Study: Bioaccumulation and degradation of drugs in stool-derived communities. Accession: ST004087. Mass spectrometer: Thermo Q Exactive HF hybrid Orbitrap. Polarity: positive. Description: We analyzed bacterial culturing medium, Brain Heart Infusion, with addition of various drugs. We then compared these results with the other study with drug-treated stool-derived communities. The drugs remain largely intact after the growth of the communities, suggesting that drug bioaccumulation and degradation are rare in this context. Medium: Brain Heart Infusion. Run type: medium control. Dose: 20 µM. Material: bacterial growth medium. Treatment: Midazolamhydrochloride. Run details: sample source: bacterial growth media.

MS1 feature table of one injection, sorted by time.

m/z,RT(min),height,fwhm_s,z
120.0657,2.03,6.9e5,11,-
152.0706,2.03,5.2e5,2,-
113.0478,2.03,5.1e5,2,-
453.2816,2.03,5.0e5,2,-
303.2390,2.03,2.8e6,3,1
131.1180,2.03,2.0e6,4,1
374.1710,2.03,1.1e6,4,1
287.1422,2.03,1.1e6,3,-
399.2240,2.03,7.4e5,4,-
531.3293,2.03,7.1e5,2,-
240.1018,2.03,6.0e5,2,-
267.1686,2.03,5.7e5,3,-
199.0714,2.03,5.4e5,5,-
137.0710,2.03,5.4e5,3,-
301.1545,2.03,4.2e5,2,-
717.4546,2.03,4.1e5,2,-
692.3983,2.03,4.0e5,3,-
289.2232,2.03,4.0e5,4,-
98.0604,2.03,3.3e5,3,-
452.2505,2.04,1.8e6,5,-
228.1707,2.04,1.6e6,2,-
327.2390,2.04,9.3e5,2,-
348.1555,2.04,8.0e5,2,-
166.1339,2.04,7.0e5,4,-
644.4132,2.04,6.6e5,3,1
319.1847,2.04,6.5e5,2,-
332.2078,2.04,6.1e5,2,-
259.1289,2.04,4.9e5,2,-
251.1137,2.04,4.7e5,2,-
244.0968,2.04,3.9e5,2,-
417.2497,2.04,3.8e5,7,-
436.2918,2.04,3.3e5,2,-
445.2445,2.05,1.1e6,5,2
540.3757,2.05,1.0e6,3,1
496.3238,2.05,7.8e5,3,1
233.0591,2.05,5.2e5,5,-
228.1230,2.05,3.3e5,4,-
378.2390,2.05,3.0e6,3,1
232.1182,2.05,1.3e6,3,-
249.0905,2.05,1.2e6,3,-
401.2759,2.05,8.7e5,5,1
303.1339,2.05,7.7e5,2,-
126.0775,2.05,5.8e5,2,-
523.3606,2.05,5.0e5,2,-
208.1081,2.05,3.9e5,2,-
98.8298,2.05,3.4e5,5,-
498.3288,2.06,1.6e6,3,1
158.0812,2.06,6.8e5,9,-
101.0712,2.06,6.4e5,7,-
228.0978,2.06,5.8e5,2,-
301.2485,2.06,4.2e5,2,-
225.1599,2.06,3.3e5,3,-
180.1019,2.06,3.3e5,4,-
194.0925,2.07,4.4e6,2,1
268.1292,2.07,2.2e6,2,-
213.1234,2.07,1.2e6,4,-
151.0866,2.07,1.1e6,2,-
324.1453,2.07,5.4e5,2,-
392.1817,2.07,4.9e5,3,-
126.0663,2.07,4.5e5,2,-
240.1231,2.07,4.4e5,2,-
243.0800,2.07,4.3e5,3,-
157.0972,2.07,4.2e5,3,-
316.1867,2.07,3.8e5,5,-
435.2600,2.07,3.6e5,4,-
635.3290,2.07,3.5e5,2,-
252.1090,2.07,3.3e5,2,-
171.1128,2.07,3.7e6,2,-
140.0706,2.07,3.1e6,2,-
113.0712,2.07,1.9e6,3,-
210.1125,2.07,1.7e6,3,-
282.1924,2.07,1.5e6,2,-
174.1238,2.07,1.5e6,2,-
239.0848,2.07,1.5e6,2,-
155.1179,2.07,1.4e6,2,-
415.2916,2.07,9.4e5,3,-
106.0865,2.07,8.9e5,2,-
359.2078,2.07,8.6e5,3,-
154.1087,2.07,7.3e5,2,-
172.1081,2.07,5.8e5,3,-
678.4190,2.07,5.6e5,3,-
273.1443,2.07,5.5e5,3,-
408.2490,2.07,5.3e5,3,-
684.3715,2.07,5.3e5,2,-
126.0914,2.07,4.7e5,2,-
429.2347,2.07,4.4e5,3,-
296.1970,2.07,4.2e5,4,-
352.1656,2.07,3.9e5,2,-
411.2239,2.07,3.5e5,8,-
436.2196,2.07,3.5e5,2,-
538.3600,2.07,3.4e5,6,-
484.2768,2.07,3.4e5,2,-
314.0916,2.08,3.8e6,3,1
273.1268,2.08,2.4e6,2,1
377.1456,2.08,2.4e6,3,1
319.1653,2.08,1.3e6,3,1
172.0968,2.08,1.2e6,3,-
238.1186,2.08,1.1e6,2,-
270.2175,2.08,9.5e5,2,-
414.2234,2.08,9.0e5,2,-
532.3131,2.08,7.4e5,3,-
708.4294,2.08,5.5e5,2,-
285.1552,2.08,4.7e5,3,-
150.0662,2.08,4.3e5,3,-
288.1012,2.08,3.3e5,2,-
388.2918,2.09,1.5e6,3,-
337.2235,2.09,9.6e5,3,-
143.1179,2.09,8.1e5,3,-
90.0917,2.09,5.3e5,5,-
643.3814,2.09,5.1e5,2,-
355.1867,2.09,4.9e5,6,-
304.2019,2.09,3.8e5,2,-
742.4496,2.09,3.4e5,2,-
232.1289,2.09,3.3e5,2,-
215.1391,2.10,1.2e6,3,-
199.1441,2.10,1.2e6,4,-
252.1820,2.10,1.1e6,2,-
176.1282,2.10,9.6e5,2,-
147.0764,2.10,9.2e5,2,-
247.1289,2.10,6.7e5,5,-
238.1078,2.10,3.4e5,3,-
241.1546,2.10,4.5e6,2,1
132.1132,2.10,4.5e6,2,1
269.0882,2.10,4.3e6,3,1
231.1165,2.10,2.6e6,8,-
159.1128,2.10,1.2e6,2,-
213.0872,2.10,1.1e6,3,-
739.4142,2.10,7.9e5,2,-
218.1389,2.10,6.7e5,3,-
301.2232,2.10,6.5e5,2,-
226.1547,2.10,6.1e5,2,-
154.0975,2.10,5.5e5,3,-
327.1412,2.10,4.5e5,3,-
149.0234,2.10,4.4e5,17,-
564.3508,2.11,2.2e6,2,1
503.1997,2.11,1.8e6,2,-
449.2741,2.11,1.2e6,2,-
214.1548,2.11,5.1e5,2,-
154.0743,2.11,3.5e5,5,-
407.2387,2.12,4.3e6,3,1
485.3447,2.12,3.8e6,3,1
110.0714,2.12,3.0e6,2,-
562.3350,2.12,2.1e6,2,1
234.1121,2.12,1.8e6,2,-
443.2504,2.12,1.7e6,2,1
271.1648,2.12,1.5e6,2,-
256.2021,2.12,1.5e6,2,-
576.3504,2.12,1.3e6,2,1
673.3189,2.12,1.2e6,3,1
82.0535,2.12,1.0e6,2,-
335.0435,2.12,1.0e6,2,-
293.2335,2.12,7.6e5,2,-
280.1658,2.12,6.7e5,3,-
207.1239,2.12,6.7e5,5,-
465.2475,2.12,6.3e5,3,-
249.1601,2.12,5.9e5,3,-
459.2632,2.12,5.8e5,7,-
205.1086,2.12,5.5e5,1,-
261.1446,2.12,5.5e5,7,-
400.2918,2.12,5.3e5,5,-
650.3342,2.12,4.9e5,3,-
217.1079,2.12,4.7e5,3,-
456.2452,2.12,4.0e5,3,-
245.1287,2.12,3.4e5,3,-
238.1914,2.12,3.1e6,3,1
282.1924,2.12,1.2e6,2,-
150.0774,2.12,8.9e5,2,-
185.0920,2.12,7.7e5,2,-
119.0898,2.12,5.3e5,10,-
482.2970,2.12,5.3e5,3,-
69.7058,2.12,5.1e5,3,-
385.2083,2.12,4.3e5,13,-
156.8352,2.12,3.7e5,3,-
228.1344,2.12,3.7e5,8,-
386.2758,2.13,9.5e5,4,-
431.2321,2.13,8.7e5,5,-
225.1233,2.13,8.5e5,5,-
233.1032,2.13,8.4e5,2,-
287.1711,2.13,8.3e5,2,-
314.1789,2.13,7.0e5,4,-
282.1815,2.13,6.1e5,3,-
594.3057,2.13,4.5e5,2,-
69.8162,2.13,3.4e5,3,-
140.0898,2.14,4.7e6,2,-
324.1455,2.14,3.6e6,2,-
195.1606,2.14,3.5e6,2,-
83.0495,2.14,3.1e6,2,-
169.0971,2.14,2.3e6,3,-
344.1816,2.14,2.0e6,2,-
649.3321,2.14,1.2e6,4,-
694.4139,2.14,1.1e6,2,-
207.1130,2.14,1.1e6,3,-
544.3137,2.14,9.8e5,2,-
67.5473,2.14,8.0e5,2,-
69.7046,2.14,7.7e5,3,-
350.2070,2.14,7.2e5,4,-
387.2600,2.14,5.9e5,3,-
67.5485,2.14,5.8e5,2,-
137.0710,2.14,5.7e5,2,-
275.1057,2.14,5.3e5,2,-
394.2338,2.14,5.1e5,4,-
226.1184,2.14,4.8e5,3,-
159.0917,2.14,4.7e5,2,-
538.2751,2.14,3.7e5,3,-
304.1766,2.14,4.1e6,2,1
224.1757,2.14,2.4e6,2,-
297.1267,2.14,2.2e6,2,-
60.0449,2.14,2.1e6,7,-
528.2485,2.14,1.8e6,2,-
790.4130,2.14,8.1e5,7,1
273.1446,2.14,7.8e5,2,-
447.2602,2.14,7.2e5,8,-
754.4494,2.14,7.2e5,2,1
319.1654,2.14,6.3e5,2,-
176.0819,2.14,5.2e5,2,-
507.2560,2.14,3.5e5,2,-
304.1656,2.15,1.8e6,2,-
294.1673,2.15,1.6e6,2,-
202.1550,2.15,9.6e5,3,-
214.1071,2.15,8.3e5,3,-
497.3452,2.15,7.3e5,5,-
118.0977,2.15,6.9e5,2,-
293.1720,2.16,2.6e6,2,-
680.3969,2.16,8.2e5,2,-
273.0745,2.16,7.4e5,2,-
346.1608,2.16,7.2e5,2,-
217.1546,2.16,6.9e5,5,-
479.2865,2.16,6.5e5,3,1
273.2175,2.16,4.7e5,2,-
180.9897,2.16,3.7e5,3,-
229.0970,2.16,4.6e6,3,1
86.0968,2.16,3.4e6,2,-
725.3982,2.16,3.4e6,2,1
235.0508,2.16,2.6e6,2,-
257.1009,2.16,2.0e6,2,-
550.3355,2.16,1.1e6,3,-
117.1025,2.16,1.1e6,2,-
76.0762,2.16,1.1e6,3,-
513.2690,2.16,9.7e5,2,-
82.0535,2.16,8.3e5,2,-
473.2762,2.16,4.8e5,4,-
546.3272,2.16,3.2e5,3,-
524.3445,2.17,3.6e6,3,1
581.3657,2.17,2.1e6,2,1
229.1548,2.17,2.0e6,4,-
399.2599,2.17,1.4e6,6,-
326.1711,2.17,1.4e6,7,1
173.1285,2.17,1.4e6,4,-
374.2761,2.17,1.1e6,2,-
158.0964,2.17,1.1e6,2,-
549.3395,2.17,9.7e5,2,-
401.2759,2.17,5.9e5,5,-
253.1185,2.17,5.9e5,5,-
498.3284,2.17,5.5e5,2,-
236.1368,2.17,4.9e5,3,-
60.0580,2.17,4.6e5,3,-
122.8197,2.17,4.5e5,2,-
421.2417,2.17,4.3e5,2,-
170.0812,2.17,4.3e5,3,-
425.2758,2.17,4.1e5,4,-
157.1336,2.17,3.9e5,3,-
142.1227,2.17,3.3e5,5,-
631.3200,2.18,2.4e6,2,-
386.1684,2.18,2.3e6,2,-
657.3972,2.18,1.4e6,2,1
126.0663,2.18,1.2e6,3,-
433.2447,2.18,1.0e6,3,1
422.2396,2.18,9.3e5,3,-
602.3662,2.18,9.3e5,3,-
289.2236,2.18,6.2e5,2,-
732.4651,2.18,5.5e5,2,-
220.1082,2.18,4.7e5,5,-
616.3816,2.18,4.5e5,3,-
253.1543,2.18,4.0e5,5,-
445.3020,2.18,3.4e5,3,-
276.1708,2.19,3.9e6,2,1
393.2357,2.19,3.8e6,2,-
221.1034,2.19,2.5e6,2,-
638.3870,2.19,1.9e6,2,-
305.1498,2.19,1.4e6,2,-
282.1562,2.19,1.2e6,3,-
315.1916,2.19,9.5e5,3,-
225.1597,2.19,9.4e5,3,-
60.5459,2.19,5.2e5,3,-
286.1759,2.19,4.4e5,5,-
339.1662,2.19,4.2e5,3,-
243.1834,2.19,4.0e5,3,-
60.5469,2.19,3.6e5,3,-
314.1495,2.19,3.5e5,4,-
207.0877,2.19,3.9e6,2,1
229.0642,2.19,3.4e6,3,1
303.1062,2.19,2.8e6,2,-
360.1949,2.19,2.7e6,8,1
548.2576,2.19,1.6e6,2,-
225.0871,2.19,1.2e6,2,-
210.1600,2.19,1.2e6,2,-
259.1654,2.19,1.1e6,2,-
413.2755,2.19,8.3e5,5,-
182.0812,2.19,7.7e5,3,-
321.1447,2.19,7.3e5,2,-
172.9564,2.19,7.2e5,2,-
240.1230,2.19,7.0e5,3,-
399.2729,2.19,6.8e5,2,-
441.2460,2.19,6.1e5,2,-
181.0720,2.19,5.6e5,2,-
317.1708,2.19,5.5e5,2,-
228.0688,2.19,5.2e5,3,-
419.1903,2.19,4.4e5,2,-
415.2190,2.19,4.4e5,4,-
213.1233,2.20,4.7e6,3,1
455.2615,2.20,4.7e6,2,1
251.1139,2.20,3.9e6,2,-
115.0868,2.20,3.6e6,2,-
185.1285,2.20,3.0e6,2,1
124.0871,2.20,2.5e6,5,-
153.0539,2.20,2.1e6,2,-
271.1652,2.20,1.9e6,2,-
181.0971,2.20,1.7e6,3,-
258.1085,2.20,1.7e6,2,-
376.1603,2.20,1.6e6,2,1
461.3336,2.20,1.4e6,2,-
88.0761,2.20,1.4e6,2,-
378.1660,2.20,1.3e6,2,-
258.1337,2.20,1.3e6,2,-
236.1758,2.20,1.2e6,2,-
346.2338,2.20,1.2e6,3,-
547.2974,2.20,1.2e6,2,-
268.1040,2.20,1.1e6,2,-
210.1105,2.20,1.0e6,2,-
358.2084,2.20,9.9e5,2,-
414.2348,2.20,9.8e5,2,-
441.2229,2.20,9.5e5,4,-
428.2506,2.20,9.3e5,3,-
355.1612,2.20,9.1e5,2,-
241.1546,2.20,8.8e5,3,-
232.1676,2.20,8.3e5,4,-
302.1710,2.20,8.1e5,4,-
349.1758,2.20,7.9e5,2,-
259.1289,2.20,7.5e5,3,-
350.2074,2.20,7.4e5,3,-
99.3006,2.20,7.3e5,3,-
351.2025,2.20,6.9e5,2,-
170.0924,2.20,6.8e5,2,-
618.3612,2.20,6.4e5,3,-
145.1336,2.20,6.1e5,3,-
135.0303,2.20,5.9e5,2,-
379.1976,2.20,5.9e5,3,-
99.3027,2.20,5.5e5,2,-
394.1765,2.20,5.4e5,2,-
477.2706,2.20,5.4e5,3,-
264.2435,2.20,5.1e5,2,-
362.7050,2.20,4.9e5,2,-
253.1008,2.20,4.8e5,2,-
228.1345,2.20,4.6e5,2,-
62.0357,2.20,4.4e5,3,-
314.2075,2.20,4.0e5,2,-
70.0656,2.20,3.8e5,4,-
436.2191,2.20,3.7e5,3,-
332.1817,2.20,3.6e5,5,-
243.1340,2.20,3.4e5,4,-
478.2754,2.20,3.3e5,5,-
322.1397,2.20,3.2e5,2,-
404.1329,2.21,2.7e6,2,-
358.1426,2.21,2.2e6,4,1
239.1390,2.21,2.0e6,2,1
604.3451,2.21,2.0e6,2,1
209.1285,2.21,1.4e6,2,-
240.1706,2.21,1.4e6,2,-
140.0818,2.21,1.1e6,2,-
335.1459,2.21,1.1e6,2,-
185.0921,2.21,8.7e5,2,-
279.6678,2.21,8.1e5,2,-
232.1290,2.21,6.4e5,3,-
236.0588,2.21,6.2e5,3,-
302.6764,2.21,4.9e5,2,-
123.0554,2.21,4.7e5,5,-
318.1660,2.21,4.7e5,4,-
190.1074,2.21,4.4e5,2,-
720.3813,2.21,4.3e5,2,-
266.1136,2.21,3.8e5,3,-
188.1393,2.21,3.8e5,2,-
291.1549,2.21,3.4e5,2,-
484.2770,2.21,3.4e5,2,-
392.2182,2.21,3.4e5,3,-
553.2987,2.21,3.3e5,3,-
689.4346,2.21,2.6e6,3,1
235.0747,2.21,2.0e6,2,-
225.1234,2.21,1.3e6,3,-
429.2344,2.21,1.0e6,2,-
484.3127,2.21,8.6e5,3,-
199.1078,2.21,5.6e5,5,-
250.1186,2.21,5.6e5,3,-
653.3391,2.21,5.4e5,2,1
183.0765,2.21,4.8e5,3,-
132.5721,2.21,4.6e5,2,-
344.1817,2.22,2.9e6,2,-
345.2210,2.22,1.7e6,2,2
203.1292,2.22,1.0e6,2,-
317.1819,2.22,9.7e5,3,-
217.1182,2.22,7.6e5,5,-
